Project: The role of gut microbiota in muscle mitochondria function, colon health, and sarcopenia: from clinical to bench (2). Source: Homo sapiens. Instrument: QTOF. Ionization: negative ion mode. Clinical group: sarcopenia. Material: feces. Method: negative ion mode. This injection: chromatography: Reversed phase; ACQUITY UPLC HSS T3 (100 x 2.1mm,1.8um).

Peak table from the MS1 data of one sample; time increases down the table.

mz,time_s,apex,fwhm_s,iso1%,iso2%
387.108,292,1.0e3,6,-,-
379.186,292,7.0e2,4,-,-
955.969,292,3.2e2,9,-,-
475.945,293,7.3e2,4,-,-
427.099,293,6.4e2,4,-,-
82.954,293,6.3e2,91,-,-
473.949,293,6.2e2,3,-,-
358.092,293,5.1e2,4,-,-
486.124,293,4.5e2,2,-,-
333.181,294,7.4e2,3,-,-
437.971,294,5.4e2,3,-,-
371.154,294,4.8e2,4,-,-
583.179,294,4.3e2,2,-,-
494.293,294,4.0e2,2,-,-
568.196,294,3.8e2,7,-,-
355.175,294,3.5e2,7,-,-
414.186,294,3.1e2,4,-,-
383.205,294,2.7e2,6,-,-
486.223,294,7.0e2,9,-,-
364.140,294,4.5e2,4,-,-
571.249,294,4.1e2,13,-,-
516.197,294,3.0e2,6,-,-
117.929,294,2.9e2,3,-,-
508.202,294,2.7e2,3,-,-
506.204,295,6.1e2,7,-,-
337.122,295,4.1e2,2,-,-
1036.992,295,3.2e2,34,-,-
173.012,295,2.3e2,3,-,-
437.301,295,1.2e3,4,-,-
349.176,295,9.0e2,5,-,-
534.220,295,4.0e2,5,-,-
627.338,295,3.4e2,9,-,-
411.237,296,3.6e2,14,-,-
390.167,296,3.2e2,3,-,-
203.832,296,3.0e2,5,-,-
138.019,296,1.1e3,15,-,-
259.155,296,3.6e2,4,-,-
412.171,296,2.7e2,2,-,-
387.148,297,8.0e2,3,-,-
675.322,297,3.1e2,6,-,-
213.113,297,3.0e2,5,-,-
289.192,297,1.2e3,7,-,-
401.184,297,8.4e2,7,-,-
443.256,297,7.3e2,3,-,-
470.274,297,5.7e2,3,-,-
403.183,297,4.6e2,8,-,-
705.369,297,3.6e2,7,-,-
249.978,297,3.0e2,4,-,-
407.174,298,1.2e3,6,29,-
257.166,298,1.2e3,3,-,-
428.202,298,1.1e3,3,29,-
253.050,298,8.1e2,3,-,-
479.265,298,3.5e2,2,-,-
686.338,298,3.2e2,3,-,-
427.232,298,3.1e2,5,-,-
139.113,298,9.1e2,5,-,-
442.182,298,5.8e2,3,-,-
272.092,298,5.1e2,2,-,-
229.144,298,4.6e2,81,-,-
257.139,298,3.3e2,9,-,-
158.847,298,2.5e2,2,-,-
491.284,299,1.2e3,10,-,-
325.977,299,6.5e2,6,-,-
273.076,299,4.0e2,3,-,-
327.974,299,3.8e2,4,-,-
287.150,299,3.2e2,2,-,-
341.195,299,2.8e2,5,-,-
236.129,299,5.0e2,5,-,-
363.948,299,4.8e2,6,-,-
281.102,300,8.5e2,3,-,-
539.314,300,3.6e2,3,-,-
319.124,300,2.8e2,3,-,-
503.336,300,1.2e3,4,32,-
359.207,300,4.3e2,8,-,-
605.295,300,3.8e2,3,-,-
226.026,301,1.2e3,3,-,-
272.019,301,9.0e2,6,-,-
270.113,301,7.8e2,4,-,-
267.073,301,5.8e2,4,-,-
241.014,301,5.3e2,3,-,-
483.234,301,3.5e2,3,-,-
391.870,301,8.8e2,4,-,-
357.191,301,3.7e2,19,-,-
183.103,302,1.0e3,3,-,-
475.135,302,6.4e2,3,-,-
430.150,302,4.7e2,7,-,-
361.954,302,4.2e2,5,-,-
223.095,302,5.0e2,6,-,-
589.301,303,1.2e3,5,42,-
581.164,303,5.9e2,3,-,-
319.948,304,5.0e2,2,-,-
355.925,304,1.2e3,3,-,-
317.951,304,7.7e2,3,-,-
238.072,304,5.2e2,2,-,-
215.069,304,5.1e2,3,-,-
387.180,304,4.6e2,2,-,-
245.139,304,4.1e2,3,-,-
333.137,304,4.0e2,8,-,-
247.155,304,3.1e2,9,-,-
673.342,305,5.9e2,7,-,-
359.169,305,5.1e2,5,-,-
175.076,305,4.4e2,2,-,-
149.097,305,3.5e2,2,-,-
408.223,305,2.5e2,4,-,-
483.215,305,4.9e2,4,-,-
485.222,305,3.5e2,4,-,-
565.321,306,1.3e3,4,31,-
273.170,306,7.4e2,7,-,-
363.145,306,4.0e2,2,-,-
201.025,306,2.9e2,7,-,-
407.279,306,8.0e2,3,-,-
513.291,306,4.4e2,11,-,-
241.144,306,3.5e2,5,-,-
450.296,307,9.9e2,11,-,-
319.122,307,5.1e2,7,-,-
607.227,307,4.9e2,2,-,-
213.113,307,4.3e2,7,-,-
605.165,307,3.6e2,5,-,-
158.847,307,3.5e2,5,-,-
249.978,307,3.3e2,6,-,-
349.084,307,1.2e3,3,-,-
358.092,307,7.9e2,3,-,-
473.947,307,4.9e2,2,-,-
475.946,307,4.9e2,3,-,-
351.081,307,3.8e2,3,-,-
193.816,307,3.5e2,11,-,-
439.970,307,2.9e2,2,-,-
591.317,308,9.8e2,4,38,-
463.207,308,6.7e2,4,-,-
581.277,308,5.2e2,3,-,-
427.099,308,4.6e2,3,-,-
485.227,308,3.7e2,3,-,-
479.202,308,3.2e2,5,-,-
492.282,308,5.7e2,3,-,-
430.226,308,3.4e2,5,-,-
484.208,308,2.9e2,2,-,-
215.129,308,2.9e2,4,-,-
333.207,309,1.4e3,3,-,-
304.077,309,8.7e2,3,-,-
847.264,309,8.4e2,2,-,-
521.095,309,4.5e2,2,-,-
369.185,309,3.3e2,2,-,-
547.993,309,4.5e2,2,-,-
173.084,309,3.0e2,6,-,-
198.907,310,3.5e2,7,-,-
597.273,310,2.9e2,3,-,-
143.865,310,8.9e2,45,-,-
475.243,311,4.8e2,2,-,-
503.336,311,4.3e2,3,-,-
675.324,311,4.0e2,13,-,-
383.207,311,3.2e2,9,-,-
173.013,311,3.2e2,8,-,-
179.841,311,2.6e2,5,-,-
115.077,311,9.2e2,4,-,-
517.315,311,5.7e2,5,-,-
427.232,311,4.9e2,32,-,-
407.279,311,4.5e2,2,-,-
201.834,312,7.3e2,45,-,-
331.082,312,5.4e2,2,-,-
197.903,312,4.3e2,38,-,-
657.347,312,1.1e3,4,38,-
415.176,312,9.3e2,18,-,-
178.834,312,6.6e2,63,-,-
363.942,312,2.5e2,5,-,-
271.154,313,8.2e2,4,-,-
579.184,313,4.3e2,3,-,-
201.025,313,3.1e2,8,-,-
373.178,313,6.2e2,4,-,-
483.234,313,4.8e2,6,-,-
429.248,313,4.0e2,5,-,-
222.831,313,4.0e2,13,-,-
387.237,313,3.3e2,3,-,-
213.113,314,3.8e2,9,-,-
705.368,314,3.7e2,6,-,-
217.850,314,3.4e2,23,-,-
594.251,314,4.2e2,5,-,-
256.822,314,4.1e2,24,-,-
425.161,314,3.5e2,3,-,-
168.030,315,7.2e2,12,-,-
659.327,315,5.6e2,23,-,-
365.196,315,4.1e2,2,-,-
275.139,315,3.4e2,2,-,-
487.235,315,5.3e2,4,-,-
220.846,315,3.8e2,23,-,-
258.819,315,2.7e2,5,-,-
593.249,316,1.2e3,6,-,-
431.176,316,5.7e2,7,-,-
341.195,316,3.8e2,15,-,-
297.983,316,3.8e2,17,-,-
439.270,316,3.7e2,18,-,-
170.885,316,3.1e2,6,-,-
668.292,316,4.9e2,4,-,-
203.832,316,4.2e2,31,-,-
591.233,316,3.3e2,3,-,-
387.194,316,3.3e2,6,-,-
605.296,317,1.4e3,5,40,-
520.907,317,3.4e2,4,-,-
381.227,317,1.3e3,3,-,-
385.184,317,5.0e2,5,-,-
158.847,317,4.5e2,6,-,-
